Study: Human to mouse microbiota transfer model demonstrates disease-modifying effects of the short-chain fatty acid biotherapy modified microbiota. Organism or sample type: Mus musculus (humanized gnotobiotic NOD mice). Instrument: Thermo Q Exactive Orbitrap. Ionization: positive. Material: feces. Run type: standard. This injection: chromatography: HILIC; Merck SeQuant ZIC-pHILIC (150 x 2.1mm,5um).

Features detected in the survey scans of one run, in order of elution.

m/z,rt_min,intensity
114.066,30.70,1.6e5
144.077,30.70,1.2e5
126.067,30.70,1.2e5
340.328,30.70,1.1e5
103.087,30.72,3.1e5
128.082,30.72,2.0e5
85.076,30.72,1.8e5
124.087,30.72,1.2e5
152.124,30.86,9.1e4
103.087,30.91,2.6e5
340.327,31.01,1.2e5
103.087,31.04,5.7e5
119.082,31.04,3.5e5
85.076,31.04,2.1e5
110.071,31.04,2.0e5
128.082,31.04,1.9e5
144.077,31.04,9.9e4
100.112,31.08,1.6e5
140.082,31.21,2.8e5
179.093,31.21,2.4e5
123.067,31.21,2.3e5
122.072,31.21,2.2e5
136.087,31.21,1.9e5
138.067,31.21,1.5e5
152.082,31.21,1.3e5
126.066,31.21,1.2e5
154.098,31.21,1.2e5
125.083,31.21,1.2e5
167.093,31.21,1.1e5
152.119,31.21,9.1e4
103.087,31.25,2.0e5
103.087,31.43,2.7e5
85.076,31.43,1.2e5
340.339,31.58,9.2e4
103.087,31.61,3.6e5
110.071,31.61,1.2e5
340.294,31.64,1.1e5
103.087,31.71,2.6e5
340.181,31.76,1.1e5
340.191,31.81,1.4e5
340.204,31.94,9.8e4
